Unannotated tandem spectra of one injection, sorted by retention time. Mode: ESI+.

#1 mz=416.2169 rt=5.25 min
119.0857 100
120.0897 11
135.0823 13

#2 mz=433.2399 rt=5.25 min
102.0943 4
107.0897 4
119.0851 100
120.0891 8
129.0576 4
133.0639 7
135.0814 55
136.0854 7
147.0672 6
281.1400 18
282.1379 8
300.1103 4
415.1735 7
415.2118 44
416.2175 19

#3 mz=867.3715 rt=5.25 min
142.9369 6
293.9944 6
331.8392 11
337.2719 10
350.1945 11
365.1823 6
375.0681 5
437.1949 12
452.2860 8
453.1678 100
454.1705 30
455.1679 10
456.2883 6
476.9986 6
545.1220 5
560.3631 5
622.0297 4
636.9944 8
645.9944 6
712.9962 4
754.9452 5
764.3843 6
776.0444 4
803.0134 4
817.3583 5
831.0616 6

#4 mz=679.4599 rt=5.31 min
99.0829 4
118.0951 3
233.1713 4
247.1105 3
293.1869 4
325.1385 4
330.3500 4
333.0274 5
349.1850 4
361.9983 3
445.2039 3
449.1940 3
453.9769 3
464.1268 2
501.8395 2
505.3155 2
551.7036 3
554.9754 3
562.8885 3
575.6844 2
581.9521 3
597.0201 2
600.9725 3
608.2625 4
618.1315 2
634.9391 3
638.0044 3
657.0682 3
663.4379 3
674.9815 3
675.3582 4
675.5042 2
676.4476 3
676.9429 2
679.4662 100

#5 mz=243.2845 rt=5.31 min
83.0854 29
127.0567 51
184.1703 25
185.0806 22
189.1662 32
216.0916 37
221.0809 46
243.2876 100

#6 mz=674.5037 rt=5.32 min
117.0912 38
137.0814 21
175.1307 33
176.1445 22
233.1543 18
234.1789 13
260.8534 14
276.9402 17
284.1349 14
363.0130 19
381.1887 14
415.0227 14
438.1782 12
479.1418 12
483.3452 17
548.0118 12
574.3509 13
581.9609 25
609.3409 14
622.0388 16
637.6978 22
657.4741 39
658.4800 21
669.2419 16
674.5092 100

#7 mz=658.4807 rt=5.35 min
115.0774 16
117.0910 100
173.1156 12
175.1332 40
228.9717 9
231.1673 10
233.1744 21
242.2838 7
275.0151 11
283.9816 7
291.2101 20
310.8793 8
349.2622 10
381.2427 8
432.0893 8
463.0154 9
465.3392 7
475.1645 5
528.9720 7
589.0714 9
594.8959 9
621.2282 7
643.2736 8
654.7387 7
656.2719 7
658.4713 10

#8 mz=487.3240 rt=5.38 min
110.9758 5
133.0845 5
134.9459 5
159.1252 4
192.8631 6
200.8413 4
240.8936 4
249.1672 6
300.8838 5
301.1152 5
304.8197 4
365.1718 5
371.2432 4
374.2294 4
375.1799 3
383.1815 4
405.0883 3
407.2838 5
413.1705 3
419.1803 5
427.1507 4
443.0046 4
445.2100 3
452.0952 3
467.1220 4
487.3222 100

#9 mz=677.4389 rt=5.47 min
95.0477 10
187.1075 8
198.0895 6
268.1244 6
356.9307 4
362.2849 6
363.0330 5
384.8500 6
411.2449 5
473.8089 5
488.5350 8
500.9978 9
519.1696 7
586.9534 6
619.9896 7
621.4068 5
640.8516 4
651.7850 7
657.0326 4
659.1154 5
674.5129 10
675.5052 6
677.4432 100

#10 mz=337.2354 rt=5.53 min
85.1033 8
98.8615 7
100.9695 6
137.0538 4
147.0009 8
154.9824 4
172.1398 5
185.1347 7
214.9713 8
215.1690 7
231.0925 6
243.1156 4
254.9455 4
296.9532 6
301.1041 4
320.1425 5
325.1334 5
335.1594 4
335.1862 7
337.2349 100

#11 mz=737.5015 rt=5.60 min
86.0981 1
117.0934 1
118.0937 2
175.1376 2
198.1196 1
349.2480 1
366.7405 1
381.3405 2
400.1821 1
505.1201 1
517.1498 1
529.0015 1
535.4110 2
560.9893 1
600.2252 1
611.2906 1
622.0243 1
636.5837 2
659.9807 1
670.7704 1
676.2828 1
685.8694 1
716.8861 2
719.4316 1
733.5522 3
734.5527 4
735.5972 1
737.5043 100

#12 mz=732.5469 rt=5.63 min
117.0737 6
117.0928 10
135.0977 8
141.0066 7
175.1299 7
176.1386 6
182.8567 8
216.0865 7
231.1555 10
233.1720 20
289.1938 5
425.2942 7
447.1169 6
484.3511 6
485.2679 8
523.3811 6
649.9858 9
689.0180 11
694.8923 5
715.5175 6
732.5523 100

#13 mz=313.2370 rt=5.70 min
179.1416 6
184.9664 5
193.0973 6
197.1797 8
203.8870 6
212.0311 6
267.2258 6
277.2338 8
279.2299 6
293.2106 11
311.2231 13
313.2327 100

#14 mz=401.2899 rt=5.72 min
81.0685 7
133.9700 4
154.0663 7
196.0440 5
250.1253 5
254.9286 5
282.8460 5
285.0885 6
285.1442 11
286.9658 6
291.1162 4
326.0015 13
335.1483 10
338.9378 6
351.1841 5
359.0638 6
359.9972 8
366.8135 4
366.9849 16
381.8449 8
396.7267 6
399.1158 6
399.2338 12
399.2621 10
401.2882 100

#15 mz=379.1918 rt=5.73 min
133.0824 7
157.0662 12
177.1112 7
234.0809 9
302.9026 9
306.0765 9
309.0637 7
318.7851 8
322.1591 6
333.1411 18
339.2010 10
340.2433 7
346.9998 7
361.8556 5
363.3073 8
379.1870 100

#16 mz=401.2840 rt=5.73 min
115.9591 4
159.1263 6
197.0842 8
210.9291 5
234.1376 6
245.0739 7
245.9516 9
299.1656 5
325.9930 6
335.0128 7
338.1639 7
347.9998 7
359.0144 10
361.8498 7
362.7694 7
367.1172 4
375.9588 4
377.0070 6
378.9944 6
387.0174 5
393.7322 8
401.2875 100

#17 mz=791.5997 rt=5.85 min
98.9841 21
99.0808 12
117.0918 31
176.1335 17
186.1170 22
233.1812 14
257.0070 12
270.9366 10
373.1074 18
448.2827 12
449.0408 13
483.3531 12
505.0530 11
505.7589 17
620.9775 13
723.0794 25
773.5694 35
774.5707 12
791.5903 100

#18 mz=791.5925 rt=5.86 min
102.0966 33
175.1330 87
230.7809 38
233.1769 33
292.2163 37
293.1934 22
297.0084 26
349.1598 40
371.8218 26
397.1682 26
408.1125 28
487.0140 28
520.8820 23
581.4158 19
701.0012 36
722.2593 31
725.3228 19
729.9328 37
734.9080 44
747.0848 24
754.7442 19
766.9287 21
771.3585 22
773.5570 40
781.6079 36
788.5672 42
789.0364 28
791.5999 100

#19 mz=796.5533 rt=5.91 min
208.8846 5
335.1240 6
338.9740 5
408.2253 6
410.8400 5
436.9652 6
447.9050 4
459.0164 4
499.2672 5
520.9641 5
523.0025 5
594.0018 7
618.3204 3
632.8724 6
707.9872 5
731.9412 5
733.0303 4
759.0229 6
778.9194 4
792.5916 3
793.3948 6
793.5728 8
794.0606 4
794.3538 4
794.6022 7
795.0276 8
796.5504 100

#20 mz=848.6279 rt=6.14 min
117.0914 92
181.0020 21
187.1528 36
211.1305 34
227.1284 23
235.0858 26
249.1657 24
281.1754 27
407.3020 25
487.8376 22
573.8254 20
661.0431 18
741.8207 19
767.9263 20
777.5430 23
797.8799 22
811.0458 20
812.0657 25
819.6373 17
845.2169 28
848.6359 100

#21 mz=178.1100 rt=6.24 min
96.8952 56
119.0497 100

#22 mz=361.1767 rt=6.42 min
78.9780 8
80.9486 7
107.0883 11
109.0298 10
133.0752 6
143.0868 7
195.1241 6
200.8604 6
214.7993 7
239.1982 5
251.2312 13
303.1127 7
314.8506 5
325.2564 6
343.2492 5
361.1776 100

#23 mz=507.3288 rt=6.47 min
107.9673 8
243.1136 6
265.2432 7
306.2624 8
326.0394 8
339.2992 11
354.9631 7
387.2524 7
422.2254 13
444.8251 6
481.9572 7
504.3292 8
505.2853 7
505.3423 7
507.3352 100

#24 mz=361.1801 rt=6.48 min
85.1044 9
133.0295 8
141.0685 9
149.0254 7
156.0600 8
173.0638 8
211.2075 6
233.0002 5
242.8039 6
301.2755 10
302.2267 7
328.2692 7
359.2878 8
361.1787 100

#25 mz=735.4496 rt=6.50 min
87.0439 15
139.0762 11
333.1155 5
352.9098 5
477.2365 6
670.2735 8
681.6302 5
689.4338 9
732.9760 4
735.4523 100

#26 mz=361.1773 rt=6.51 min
80.9500 5
170.1588 4
194.9160 4
203.0644 5
211.1441 5
216.0622 5
251.2184 5
255.2267 6
271.2026 4
302.1747 3
359.2569 4
361.1742 100

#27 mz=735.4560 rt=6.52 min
80.9496 5
175.1265 7
339.0069 7
341.3064 6
406.2809 5
437.2029 7
464.8049 6
503.1866 4
512.3112 5
514.0375 6
573.3711 5
585.3834 6
587.3712 6
600.8110 5
603.0803 5
630.9653 4
648.3788 6
689.4503 13
732.5071 6
735.4513 100

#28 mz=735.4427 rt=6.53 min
87.0444 10
118.0167 6
189.8900 9
278.9856 5
304.8276 8
328.1836 9
356.7701 8
357.1971 7
363.0208 9
404.9214 7
425.1411 6
487.3389 7
501.1482 10
508.2932 11
526.7390 8
544.3348 9
558.0073 8
573.3603 5
590.3433 8
593.3199 6
689.4473 5
690.4680 7
691.4653 7
705.7404 7
717.1613 5
732.4848 6
732.5338 6
733.3658 8
735.4522 100

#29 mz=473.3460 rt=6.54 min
80.9500 12
89.0469 8
143.1112 6
190.8336 9
221.1557 9
307.1083 13
334.3071 5
363.1782 6
364.1719 6
373.2161 6
395.8633 7
419.2352 22
470.2661 11
471.2209 6
471.3333 5
473.3493 100

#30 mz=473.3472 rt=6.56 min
96.0795 7
101.0958 8
117.0902 14
142.9532 6
147.0567 7
174.1005 5
175.1272 9
177.1091 7
179.1111 6
200.9552 6
234.0483 5
239.1903 6
251.0496 12
252.1200 10
307.1139 5
355.2543 7
363.1592 7
364.1733 5
373.1763 5
419.2283 5
420.2070 9
471.3506 4
473.3441 100

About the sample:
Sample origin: Homo sapiens
Instrument: maXis
Study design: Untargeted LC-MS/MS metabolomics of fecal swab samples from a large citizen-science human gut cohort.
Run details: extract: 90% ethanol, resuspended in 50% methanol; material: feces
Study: AmericanGut3K dataset
